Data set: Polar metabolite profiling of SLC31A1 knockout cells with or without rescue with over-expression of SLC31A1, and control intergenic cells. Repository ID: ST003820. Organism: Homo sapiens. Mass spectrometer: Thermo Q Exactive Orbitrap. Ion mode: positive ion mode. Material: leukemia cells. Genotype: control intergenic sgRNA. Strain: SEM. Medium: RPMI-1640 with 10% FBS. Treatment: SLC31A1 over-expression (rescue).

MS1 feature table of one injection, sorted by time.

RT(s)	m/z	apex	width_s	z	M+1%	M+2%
710	712.363	3.6e5	31	-	-	-
712	505.070	7.9e5	16	-	-	-
712	274.067	6.2e5	11	-	-	-
712	268.104	4.8e5	183	-	-	-
712	712.507	2.6e5	37	-	-	-
712	234.061	2.3e5	16	-	-	-
712	746.099	2.2e5	18	-	-	-
714	238.038	6.7e5	10	-	-	-
714	144.987	3.2e5	13	-	-	-
714	252.071	2.1e5	13	-	-	-
715	248.076	7.8e5	11	-	-	-
715	669.079	3.7e5	16	-	-	-
715	216.050	3.4e5	13	-	-	-
715	247.056	1.8e5	13	-	-	-
717	616.163	1.8e6	11	1	23	11
717	308.091	8.3e5	13	1	12	18
717	635.142	7.9e5	11	1	27	-
717	454.097	5.8e5	13	1	14	-
717	268.066	5.4e5	13	-	-	-
717	352.321	2.4e5	164	-	-	-
718	277.103	1.7e6	11	1	10	-
718	619.167	1.2e6	11	1	20	-
718	307.084	1.0e6	10	2	28	-
718	284.197	6.8e5	157	-	-	-
718	259.092	5.4e5	13	-	-	-
718	278.087	5.3e5	11	-	-	-
718	238.056	4.6e5	14	-	-	-
718	141.051	3.9e5	18	-	-	-
718	289.067	2.8e5	16	-	-	-
718	590.090	2.1e5	13	-	-	-
720	164.067	1.7e6	16	1	10	-
720	217.045	1.4e6	11	1	10	-
720	195.025	1.2e6	11	1	13	13
720	322.077	7.4e5	14	1	15	-
720	228.975	3.1e5	13	-	-	-
720	124.041	3.0e5	16	-	-	-
720	280.066	1.8e5	18	-	-	-
722	156.991	3.9e5	14	-	-	-
722	236.051	2.8e5	13	-	-	-
722	240.142	2.5e5	248	-	-	-
722	830.340	2.4e5	19	-	-	-
722	82.014	2.2e5	16	-	-	-
722	158.986	1.8e5	13	-	-	-
723	686.972	2.0e5	11	-	-	-
723	313.176	1.7e5	173	-	-	-
725	263.087	2.3e6	16	1	11	-
725	245.077	1.1e6	16	-	-	-
725	244.191	2.6e5	237	-	-	-
725	215.030	2.1e5	13	-	-	-
727	261.072	2.6e5	14	-	-	-
727	564.999	2.1e5	13	-	-	-
728	239.139	1.7e6	446	-	-	-
728	523.972	1.7e6	16	1	20	9
728	444.032	1.4e6	18	1	12	-
728	524.956	1.0e6	13	1	12	11
728	249.072	7.9e5	13	-	-	-
730	528.925	4.8e5	13	1	21	-
730	569.954	2.7e5	15	-	-	-
731	155.081	5.4e5	44	-	-	-
731	766.778	1.8e5	31	-	-	-
733	310.009	2.5e5	15	-	-	-
733	185.092	2.3e5	47	-	-	-
733	528.943	2.1e5	27	-	-	-
735	142.938	2.3e5	11	-	-	-
736	766.701	1.8e5	21	-	-	-
738	297.057	4.5e5	13	1	20	-
738	322.993	4.1e5	15	-	-	-
738	341.003	3.2e5	16	-	-	-
738	320.061	2.1e5	10	-	-	-
738	331.007	1.7e5	16	-	-	-
739	215.016	4.4e5	10	-	-	-
739	256.030	3.6e5	13	-	-	-
739	185.128	3.2e5	24	-	-	-
739	289.980	1.9e5	11	-	-	-
741	369.250	1.8e6	21	1	19	3
741	364.203	6.9e5	18	2	34	-
741	170.117	3.2e5	446	-	-	-
743	112.050	5.5e5	8	-	-	-
744	505.961	2.4e6	16	1	24	16
746	527.942	4.0e5	18	-	-	-
746	522.988	3.6e5	16	1	18	-
748	546.988	5.1e5	16	1	20	12
748	343.234	2.8e5	24	-	-	-
749	606.085	2.7e5	15	-	-	-
752	191.139	2.4e5	21	-	-	-
754	70.065	2.8e5	23	-	-	-
754	91.050	2.0e5	23	-	-	-
754	263.087	1.7e5	13	-	-	-
756	115.087	1.5e6	16	1	6	-
756	328.075	7.1e5	11	1	10	-
756	306.093	6.5e5	11	-	-	-
757	112.051	1.2e6	41	1	5	-
757	189.135	3.6e5	21	-	-	-
762	988.471	2.1e5	6	-	-	-
762	988.766	2.0e5	6	-	-	-
764	243.158	4.4e5	23	2	23	-
765	129.139	1.1e6	28	-	-	-
765	165.088	7.4e5	52	-	-	-
765	243.965	6.8e5	26	1	10	-
765	112.112	4.6e5	31	-	-	-
765	424.102	3.8e5	11	-	-	-
765	243.061	2.6e5	13	-	-	-
765	284.992	2.3e5	26	-	-	-
765	988.413	1.9e5	8	-	-	-
767	464.941	2.0e5	23	-	-	-
770	341.003	2.2e5	15	-	-	-
772	218.186	9.5e5	28	1	13	-
772	988.705	4.1e5	8	-	-	-
772	261.121	3.6e5	45	-	-	-
772	130.086	2.9e5	20	-	-	-
772	255.097	2.3e5	37	-	-	-
774	175.144	6.1e5	16	-	-	-
774	988.647	3.3e5	10	-	-	-
774	988.529	1.8e5	8	-	-	-
775	200.103	3.0e5	112	-	-	-
775	988.589	2.2e5	18	-	-	-
783	567.947	3.3e5	16	-	-	-
783	585.960	3.0e5	16	1	20	18
785	563.978	1.9e6	16	1	23	17
785	545.965	1.4e6	16	1	26	17
785	586.994	8.8e5	15	1	26	14
785	562.994	4.6e5	16	-	-	-
785	262.051	3.6e5	16	-	-	-
785	183.040	2.2e5	15	-	-	-
785	581.005	2.1e5	16	-	-	-
787	250.038	3.5e5	13	-	-	-
790	162.961	1.9e5	24	-	-	-
791	152.057	7.3e5	39	-	-	-
798	988.766	1.8e5	18	-	-	-
808	216.632	3.6e5	24	2	19	-
808	714.476	3.1e5	24	-	-	-
814	714.643	7.1e5	41	-	-	-
814	176.092	2.1e5	36	-	-	-
816	779.702	4.3e5	26	-	-	-
816	779.884	2.7e5	28	-	-	-
816	128.071	2.0e5	45	-	-	-
818	714.727	9.4e5	16	-	-	-
818	714.560	6.2e5	37	2	48	-
818	779.429	5.5e5	31	-	-	-
818	100.087	3.8e5	37	-	-	-
818	129.102	2.7e5	23	-	-	-
818	204.171	2.6e5	36	-	-	-
819	154.124	7.5e5	16	-	-	-
819	779.519	6.7e5	23	-	-	-
819	90.095	4.0e5	18	-	-	-
819	84.081	3.7e5	21	-	-	-
819	714.978	3.2e5	24	-	-	-
819	779.793	3.2e5	39	-	-	-
819	136.100	3.2e5	19	-	-	-
819	779.976	1.7e5	18	-	-	-
821	714.810	6.6e5	50	-	-	-
822	779.338	4.0e5	21	-	-	-
824	665.129	1.6e6	8	1	28	-
824	276.071	8.8e5	11	1	11	-
824	286.056	8.1e5	11	1	13	-
824	234.077	6.3e5	15	-	-	-
824	194.045	5.3e5	11	-	-	-
824	258.061	4.8e5	10	-	-	-
824	714.894	4.6e5	26	-	-	-
824	143.040	4.1e5	96	-	-	-
824	388.022	3.9e5	15	-	-	-
824	425.140	3.9e5	10	-	-	-
824	109.101	3.8e5	454	-	-	-
824	555.147	3.8e5	10	1	30	-
824	453.172	2.9e5	10	-	-	-
824	385.073	2.4e5	11	-	-	-
824	250.051	2.4e5	11	-	-	-
824	687.111	2.2e5	10	-	-	-
824	422.036	2.0e5	10	-	-	-
826	366.041	9.4e5	15	1	15	-
826	779.610	6.9e5	23	-	-	-
826	168.138	6.8e5	451	-	-	-
826	212.055	3.7e5	13	-	-	-
826	857.571	2.7e5	23	-	-	-
826	407.055	2.0e5	16	-	-	-
826	322.057	1.8e5	13	-	-	-
830	88.076	1.5e6	11	-	-	-
830	290.269	2.9e5	456	-	-	-
832	141.139	3.3e5	245	-	-	-
832	193.134	2.2e5	446	-	-	-
834	70.065	3.2e5	10	-	-	-
837	130.159	1.5e6	23	-	-	-
837	130.097	1.5e6	8	-	-	-
837	142.123	2.4e5	456	-	-	-
837	247.202	2.0e5	401	-	-	-
839	131.081	9.7e5	53	-	-	-
839	392.288	3.1e5	462	-	-	-
839	988.705	2.3e5	18	-	-	-
840	709.791	4.4e5	8	-	-	-
840	175.102	3.1e5	8	-	-	-
842	175.180	5.7e5	26	-	-	-
842	857.371	3.6e5	16	-	-	-
843	149.023	5.0e5	456	-	-	-
843	253.096	4.3e5	24	-	-	-
843	184.181	2.4e5	424	-	-	-
843	857.270	2.2e5	23	-	-	-
845	116.071	2.2e6	16	-	-	-
845	184.130	7.9e5	26	-	-	-
845	114.103	2.7e5	24	-	-	-
845	159.096	2.2e5	24	-	-	-
